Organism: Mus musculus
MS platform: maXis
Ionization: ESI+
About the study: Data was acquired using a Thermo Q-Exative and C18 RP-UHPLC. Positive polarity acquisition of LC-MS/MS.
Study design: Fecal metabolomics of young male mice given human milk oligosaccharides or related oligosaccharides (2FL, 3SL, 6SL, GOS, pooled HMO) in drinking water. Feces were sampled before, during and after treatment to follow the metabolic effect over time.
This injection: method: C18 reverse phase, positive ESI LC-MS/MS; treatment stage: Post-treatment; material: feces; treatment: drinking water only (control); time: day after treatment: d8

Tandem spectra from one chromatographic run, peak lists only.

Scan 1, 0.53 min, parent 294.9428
TALL: 120.0835 | MEDIUM: 103.0569 190.0163 224.0199 252.0117 270.0216 234.0023 208.0435 258.1448 121.0857 123.0959 136.0789 166.0883 250.0372 | SHORT: 148.0620 162.0554 188.0342 250.1893 139.0687 144.1212 252.1734 100.0762

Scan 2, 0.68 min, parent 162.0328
TALL: 117.0588 116.0520 128.0510 | MEDIUM: 145.0539 144.0466 133.9806 146.0641 89.0407 80.9477 129.0297 118.0623 91.0622 | SHORT: 120.0315 130.9699 107.0846 90.0486 140.0378 83.9803 142.9910 118.0402 134.0614 119.0163

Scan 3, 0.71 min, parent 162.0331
TALL: 117.0588 128.0510 | MEDIUM: 145.0533 116.0511 146.0662 89.0419 144.0476 142.9872 118.0422 119.0523 77.0426 143.0860 129.0590 | SHORT: 133.9822 142.0630 60.9762 144.9827 92.0269 117.0294 115.9716 138.9596 103.0543

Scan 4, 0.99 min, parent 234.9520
TALL: 234.9538 | MEDIUM: 103.0564 86.1001 110.0732 180.9250 216.9396 134.9422 119.0737 174.9862 201.9269 185.0575 109.0250 168.9272 198.9319 203.9460 155.9244 99.9879 208.9232 132.0816 173.9288 154.0781 107.0312

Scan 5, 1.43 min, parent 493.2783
TALL: 493.2805 260.0533 | MEDIUM: 155.1188 464.2518 476.2486 238.1489 183.1102 84.0849 252.0267 276.0646 369.4148 307.3161 182.1404 260.7300 359.2461 231.0608 355.4357 139.9951 349.9998 207.1181 285.9784 326.8108

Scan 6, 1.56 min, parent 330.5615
TALL: 162.0565 | MEDIUM: 264.0196 246.0072 282.0296 220.0294 144.0471 238.0411 | SHORT: 202.0200 236.0240 163.0605 134.0603 254.0359 200.0046 210.0472 174.0241 300.0337 116.0512 206.0134 218.0146 283.0365 224.0236 208.0610

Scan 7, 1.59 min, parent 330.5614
TALL: 162.0565 | MEDIUM: 282.0296 264.0177 202.0197 246.0080 220.0296 163.0596 | SHORT: 238.0387 206.0133 254.0363 236.0252 192.0334 200.0020 134.0607 190.0512 218.0132 224.0237 256.0489 208.0617 184.0076 283.0299 300.0392

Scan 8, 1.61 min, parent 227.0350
TALL: 162.0563 | MEDIUM: 134.0599 192.0338 144.0457 116.0512 202.0192 218.0169 190.0160 184.9691 206.0141 156.9745 184.0095 174.0229 224.0227 163.0585 200.0030 174.9871 172.0126 220.0281 138.9655 | SHORT: 148.0375 185.0105

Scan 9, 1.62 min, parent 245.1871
TALL: 162.0566 | MEDIUM: 144.0470 220.0291 238.0388 116.0496 202.0193 174.0237 | SHORT: 163.0599 184.0084 218.0140 192.0356 224.0241 200.0022 206.0129 210.0456 134.0630 228.0539 136.0769 172.0063 236.0220 148.0391

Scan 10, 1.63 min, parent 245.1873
TALL: 162.0569 | MEDIUM: 144.0465 206.0136 202.0197 116.0507 220.0317 200.0025 174.0236 134.0614 224.0262 218.0129 163.0607 192.0349 | SHORT: 238.0385 184.0089 210.0475 86.0977 236.0241 228.0573 190.0180 208.0296 145.0515

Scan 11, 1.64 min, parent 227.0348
TALL: 162.0579 | MEDIUM: 116.0520 202.0211 174.9846 220.0307 144.0475 206.0134 184.9708 192.0318 210.0456 174.0235 164.0606 | SHORT: 184.0106 138.9660 196.9997 163.0607 156.9791 173.9917 218.0137 145.0484 185.0091 211.0156

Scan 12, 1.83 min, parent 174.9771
TALL: 174.9739 156.9685 | MEDIUM: 138.9547 135.0000 122.9541 102.0157 106.9929 125.0017 149.0506 112.9623 122.9366 128.0516 92.0638 116.9328 116.8489 134.9561 67.9829 132.0437 138.9856 162.0546 89.0404 160.9185

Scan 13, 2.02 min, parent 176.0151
TALL: 156.9656 138.9566 158.9730 120.9530 86.9946 157.9591 116.0538 151.0360 | MEDIUM: 122.9513 128.0269 106.9949 111.1358 144.0483 98.0002 159.9617 108.0434 109.8903 116.9328 173.9656 139.9524 152.9555 150.0141

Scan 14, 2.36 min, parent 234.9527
TALL: 234.9518 198.9314 | MEDIUM: 216.9395 137.0510 168.9286 219.1503 202.0840 116.0145 125.0572 189.0541 168.0362 215.0819 119.9986 155.9914 208.9308 150.1261 185.9211 211.1687 203.9233 141.0673 184.1338 201.0070

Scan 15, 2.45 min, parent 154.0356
TALL: 128.0521 146.0610 | MEDIUM: 117.0602 118.0661 129.0416 134.9443 93.0320 110.0818 101.0441 | SHORT: 84.9632 105.0699 135.0335 79.9207 130.0586 93.0398 116.9345 142.9837 132.0458 145.0507 145.0784 120.9389 110.0339

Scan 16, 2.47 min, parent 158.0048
TALL: 128.0512 146.0643 | MEDIUM: 117.0591 129.0538 133.9798 145.0605 147.0671 102.0155 103.0569 | SHORT: 122.0475 91.0562 129.0318 131.0324 106.9632 116.9347 118.9207 142.9864 140.0678 106.9940 138.9431 144.0697 120.9473

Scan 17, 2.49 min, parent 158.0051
TALL: 128.0521 | MEDIUM: 133.9804 142.9874 132.0412 90.9525 101.0410 140.0373 148.0796 129.0544 130.0643 120.0551 129.0408 134.0222 89.0440 | SHORT: 103.0361 117.0598 121.1072 124.9770 144.0509 128.0754 88.9822 146.9834

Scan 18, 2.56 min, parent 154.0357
TALL: 128.0517 133.0539 146.0611 129.0584 132.0455 | MEDIUM: 102.0481 130.0661 104.0530 144.0431 105.0583 | SHORT: 117.0595 80.9661 145.0511 64.0328 147.0682 131.0312 75.0261 103.0509 118.0441 142.9814 110.0715 128.9881

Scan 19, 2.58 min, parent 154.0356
TALL: 128.0513 129.0573 132.0455 146.0606 133.0535 | MEDIUM: 102.0480 104.0502 118.0422 145.0546 130.0648 105.0594 116.9304 144.0435 117.0587 | SHORT: 88.1123 91.9810 83.0464 134.0641 112.9621 74.0268 101.0392 113.9636

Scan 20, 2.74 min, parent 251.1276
TALL: 234.9531 | MEDIUM: 216.9411 198.9327 107.0531 110.0745 97.9982 128.0269 217.9445 235.9460 174.0968 213.1494 195.0821 216.8776 84.9639 121.0867 165.1370 172.9733 232.9472 82.0694 115.9610 130.0687 200.9508

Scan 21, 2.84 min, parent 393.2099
TALL: 393.2098 | MEDIUM: 120.0838 136.0764 332.1346 268.0966 110.0733 275.0844 357.0887 128.0628 183.0645 95.0627 86.0994 241.0367 161.1316 205.0177 253.0892 343.1458 83.0657 154.9776 159.0949 311.1702 201.0457

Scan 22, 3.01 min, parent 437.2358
TALL: 437.2352 | MEDIUM: 120.0839 110.0731 256.1356 86.1006 199.0727 197.1309 129.1035 244.1656 309.0946 435.2196 237.0914 | SHORT: 147.0655 257.1057 435.2879 210.0839 223.1560 214.0844 331.0677 84.0852 434.2679 251.0995

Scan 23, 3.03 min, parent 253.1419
TALL: 234.9525 198.9317 | MEDIUM: 216.9466 195.0292 147.0414 235.9542 153.0811 209.0557 237.9741 165.9016 124.0079 118.9990 201.0296 107.0950 157.0190 203.8978 225.0745 173.0304 128.0358 165.0654 171.0361 196.0908

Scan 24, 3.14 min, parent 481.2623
TALL: 481.2618 177.0565 120.0825 | MEDIUM: 136.0760 145.0349 143.1234 359.1227 200.1362 282.0518 350.1087 269.1609 309.0878 138.0983 156.0790 197.1331 207.1112 296.1327 211.0675 144.0794 235.0979 277.0971 111.1001

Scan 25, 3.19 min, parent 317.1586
TALL: 245.1398 317.1560 159.0951 | MEDIUM: 144.0836 246.1399 261.0797 274.0861 162.0566 86.0201 200.0789 273.1014 105.0414 188.0758 202.0984 86.1002 110.0725 273.0536 229.0825 254.1591 195.1263 245.1788 256.9621

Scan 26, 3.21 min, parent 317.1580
TALL: 317.1564 245.1366 | MEDIUM: 180.1070 120.0820 315.1737 160.0433 146.0595 158.1199 144.0865 130.0523 189.0220 216.9886 133.0643 269.0306 315.1977 82.9849 305.8226 157.0886 175.0849 84.9650 157.1181 246.1371

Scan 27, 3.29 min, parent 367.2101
TALL: 367.2090 120.0825 | MEDIUM: 207.1155 132.0847 144.0813 138.0636 129.0749 162.0951 192.0665 245.0542 227.1161 282.1053 202.1050 191.0355 337.0847 137.0651 187.1125 251.1339 151.0556 107.0860 365.1910 224.1476

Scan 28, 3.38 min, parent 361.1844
TALL: 289.1629 361.1829 | MEDIUM: 290.1660 | SHORT: 359.1977 211.1599 110.0722 158.0789 97.1087 219.0168 231.1190 192.0506 325.1295 151.0383 359.1611 133.1056 263.9915 261.1247 248.0951 291.1873 205.0896 109.0540 178.0745

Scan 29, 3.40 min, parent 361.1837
TALL: 289.1614 361.1823 | MEDIUM: 110.0732 116.0765 130.0637 312.1217 196.0661 147.1161 265.1363 149.0538 134.1144 284.1189 341.1895 136.0787 60.9918 194.0311 133.1171 147.0810 111.0268 156.1032 205.1544 207.1175

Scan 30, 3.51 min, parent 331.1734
TALL: 259.1523 331.1729 | MEDIUM: 260.1578 | SHORT: 269.1968 157.1084 215.0548 217.0873 168.0828 329.1767 162.0732 265.0687 175.0961 267.1701 128.1147 157.0636

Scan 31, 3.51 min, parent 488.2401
TALL: 166.0518 138.0579 | MEDIUM: 122.0632 108.0472 488.2401 295.1676 120.0813 170.1194 126.0564 201.1321 233.1281 159.0949 343.1215 365.1618 167.0540 200.1449 109.0542 185.0918 | SHORT: 132.0811 180.1011 148.0409 175.0934

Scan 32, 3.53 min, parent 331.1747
TALL: 259.1530 331.1739 | MEDIUM: 260.1571 | SHORT: 105.0708 227.0601 265.0872 203.1124 224.1511 209.0567 312.2636 98.9787 161.0986 120.0829 306.1429 170.0679 181.1037 185.1326 95.0876 274.1226 247.0740 164.1193 165.0987

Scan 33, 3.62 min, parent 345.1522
TALL: 273.1314 345.1531 287.1507 | MEDIUM: 274.1373 327.1016 166.0884 164.9963 203.0668 211.1483 119.0870 131.0859 184.1082 156.0807 309.0866 116.0726 117.0229 133.1041 283.0963 120.0828 292.0884 275.0644 202.0256

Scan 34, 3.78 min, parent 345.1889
TALL: 273.1680 345.1888 | MEDIUM: 274.1720

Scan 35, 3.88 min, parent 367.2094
TALL: 367.2096 | MEDIUM: 133.1049 130.0713 107.0875 187.0314 194.0809 307.0965 309.1063 139.1168 129.0681 98.9767 161.1354 169.0298 147.1282 166.0809 289.1335 349.1968 319.1013 107.0522 160.1150 177.1023 365.1900

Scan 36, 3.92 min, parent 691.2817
TALL: 691.2837 | MEDIUM: 333.0610 120.0824 465.2076 302.1286 381.2570 385.2121 229.1630 383.2085 413.1807 335.0619 463.1821 334.0705 381.2211 689.3896 369.2060 435.2561 471.1449 175.0816 197.9550 456.1490 136.0883

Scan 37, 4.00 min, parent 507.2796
TALL: 507.2776 435.2574 | MEDIUM: 436.2608 233.1599 110.0739 120.0827 193.1227 263.1355 | SHORT: 349.1762 275.1691 105.0730 505.2619 217.1209 202.1088 226.0811 342.1859 130.0866 293.2080 427.1809 505.3430 294.1380 185.0876

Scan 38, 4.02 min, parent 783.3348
TALL: 159.0948 171.1157 | MEDIUM: 199.1118 203.0836 191.0481 424.2179 86.1005 507.2560 160.0967 309.1544 142.0697 524.1157 440.2526 433.1711 198.1233 733.4237 525.1138 169.1336 311.1384 421.1031 147.1189 560.2007

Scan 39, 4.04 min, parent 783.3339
TALL: 159.0925 203.0801 177.0581 | MEDIUM: 199.1080 171.1126 142.0704 445.1836 525.2708 752.4481 268.1783 145.0445 215.1362 556.3239 638.3472 327.1653 345.1857 524.1169 340.1553 308.1150 451.1684 507.2496 429.2746

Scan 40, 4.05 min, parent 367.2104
TALL: 367.2100 | MEDIUM: 197.1319 131.0588 121.1054 134.0990 138.0600 349.2419 323.2165 227.1853 130.0730 135.1156 315.0273 351.2210 210.1318 188.0962 110.0759 84.0934 145.1088 150.0751 171.1169 93.0751 235.1798

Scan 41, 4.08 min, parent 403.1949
TALL: 331.1744 403.1949 | MEDIUM: 345.1854 332.1729 273.1690 120.0805 333.1839 | SHORT: 273.1272 252.1645 271.2142 401.2838 293.1416 274.1702 210.1512 145.1026 159.0816 206.0559 207.1410 119.0880 191.0384 368.2010 205.1004

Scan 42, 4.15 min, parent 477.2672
TALL: 405.2466 477.2688 | MEDIUM: 406.2477 | SHORT: 211.0654 229.0775 351.1864 369.1941 433.1583 355.1747 370.1984 247.0841 333.1776 109.1062

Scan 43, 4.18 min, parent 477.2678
TALL: 477.2673 405.2463 | MEDIUM: 351.1838 406.2487 333.1730 352.1861 | SHORT: 369.1955 419.2631 269.1115 353.1917 253.1082 334.1754 323.1840 149.0296 107.0879 251.1859 274.1077 350.1671 387.2025 353.1583 187.1468 433.1575

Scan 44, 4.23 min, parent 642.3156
TALL: 642.3140 | SHORT: 429.2063 225.1037 247.1385 565.4070 341.1939 358.6515 449.7125 565.2806 472.2468 367.6600 213.1217 272.2304 458.2600 402.4230 628.2893 500.1662 84.0807 345.3853 201.0906 160.1027 345.0492

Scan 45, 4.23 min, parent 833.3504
TALL: 159.0924 507.2525 199.1116 | MEDIUM: 171.1160 86.1002 203.0842 210.0884 187.1442 290.0827 525.2690 387.0917 422.2461 421.1013 694.1822 226.1189 310.1541 638.3428 318.0912 309.1533 322.1346 751.4186 620.3464

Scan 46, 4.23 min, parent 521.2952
TALL: 521.2950 449.2748 | MEDIUM: 450.2749 378.1562 | SHORT: 243.0878 519.3132 371.1522 262.0738 193.1593 137.0962 185.0998 418.9225 187.1079 370.1995 164.0405 245.1000 351.2472 197.1335 252.1355 451.2941 285.1289 379.1533

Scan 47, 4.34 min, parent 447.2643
TALL: 375.2400 447.2623 | MEDIUM: 376.2419 | SHORT: 136.0647 293.2138 253.1980 131.0922 133.0320 183.1194 241.1547 333.1783 369.2117 151.1111 197.1335 207.1199 241.1996 445.2621 109.1056 196.0901 211.0954 107.0872

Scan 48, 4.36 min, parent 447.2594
TALL: 375.2374 447.2582 | MEDIUM: 376.2394 | SHORT: 445.2532 377.2401

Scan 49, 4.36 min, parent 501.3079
TALL: 245.1668 217.1717 273.1625 | MEDIUM: 98.0991 134.0995 132.0829 246.1693 116.0731 229.1559 218.1733 274.1657 | SHORT: 99.1037 137.0640 501.3100 275.1683

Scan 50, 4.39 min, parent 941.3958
TALL: 159.0944 205.1006 171.1136 188.0714 316.1288 | MEDIUM: 440.2416 752.4315 187.1463 256.1346 334.1515 199.1117 310.2123 113.0344 216.1016 282.2231 189.0753 201.0871 203.0810 334.0723 507.2654 367.1779 533.2573

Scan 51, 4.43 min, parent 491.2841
TALL: 419.2625 491.2833 | MEDIUM: 420.2668 369.1939 | SHORT: 351.1866 421.2678 367.1780 247.0880 387.2116

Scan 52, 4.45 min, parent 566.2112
TALL: 445.2249 427.2127 543.1891 446.2332 563.3515 | MEDIUM: 564.3649 120.0828 526.1820 544.1951 261.1198 525.1784 409.2065 564.3345 428.2159 429.2223 463.2399 200.1060 563.3113 447.2390 513.2371 337.2128 454.3025

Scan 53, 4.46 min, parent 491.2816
TALL: 491.2822 419.2625 | MEDIUM: 351.1834 420.2673 | SHORT: 489.3204 333.1768 352.1856 369.1942 211.0682 433.2778 370.2029 109.1032 258.1856 245.1565 430.2966 147.0801 147.1203 412.2869 421.2672 434.2715 305.1594 277.2082

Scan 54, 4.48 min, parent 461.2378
TALL: 389.2139 461.2340 | MEDIUM: 331.2090 390.2131 84.0460 152.0648 403.2342 335.1892 331.1718 459.2828 332.2154 213.1669 229.0739 123.1204 163.1149 317.1868 295.1547 355.2373 | SHORT: 177.1237 136.0623 145.0643 445.2628

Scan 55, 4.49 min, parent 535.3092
TALL: 535.3088 463.2894 | MEDIUM: 464.2903 | SHORT: 148.0057 533.3478 533.2928 448.2458 245.0901 465.2778 457.2936 484.2502 351.1795 159.1157 452.2361 405.1937 377.1654 386.2459 520.2675 171.1141 297.1385 410.4052

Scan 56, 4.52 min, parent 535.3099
TALL: 535.3087 463.2875 | MEDIUM: 464.2899 142.9398 | SHORT: 533.3452 533.3116 371.2562 411.2441 465.2438 206.1208 184.0692 445.2222 187.1131 229.0828 447.2380 532.2020 310.3240 263.1721 120.0814 159.1155 443.2726 515.3372

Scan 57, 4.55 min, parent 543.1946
TALL: 445.2271 427.2148 543.1920 525.1850 | MEDIUM: 446.2287 463.2391 429.2132 526.1886 120.0825 175.1162 207.1441 | SHORT: 251.1795 175.1477 428.2177 155.1066 447.2279 514.2462 409.2012 229.1566 261.1665 369.1938 371.2571

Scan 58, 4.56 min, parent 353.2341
TALL: 200.2035 161.0968 180.1036 143.0833 187.1487 182.1084 171.1222 202.2156 157.1004 95.0861 351.2193 134.0755 181.0985 137.0985 120.9457 146.0838 301.8971 241.0788 289.0732 124.0966 199.0281 291.2302

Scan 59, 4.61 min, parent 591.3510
TALL: 278.1918 | MEDIUM: 233.1340 279.1959 | SHORT: 117.0706 413.2658 191.0876

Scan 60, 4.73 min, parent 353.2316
TALL: 353.2282 | MEDIUM: 133.1050 159.1189 121.1017 147.1179 351.2128 195.1185 171.1196 145.1033 173.1346 115.0744 105.0695 | SHORT: 199.1523 119.0866 187.1499 253.1181 109.1032 305.1299 143.0877 213.1669 226.1797 351.1859

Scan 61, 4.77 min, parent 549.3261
TALL: 549.3254 477.3055 | MEDIUM: 478.3073 | SHORT: 547.3525 419.2639 411.2217 477.3691 355.2612 479.3106 275.2053 293.2216

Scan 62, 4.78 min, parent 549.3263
TALL: 549.3249 477.3049 | MEDIUM: 478.3095 | SHORT: 547.3619 547.3267 529.3620 355.2631 375.1991 367.1761 239.1782 161.1303 184.0700 131.0946 448.2440 507.3168 429.2499 432.2305 409.2043 369.1997 501.1760 546.3065 334.9254

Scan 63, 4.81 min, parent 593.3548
TALL: 593.3592 521.3404 | MEDIUM: 522.3397 | SHORT: 355.2712 299.1442 343.1845 431.2871 364.1847 466.2456 591.3181 468.2515 465.2658 81.0765 365.1728 337.1714 344.1793 345.1858 237.0816 523.3572 389.2302 244.1802 370.2129
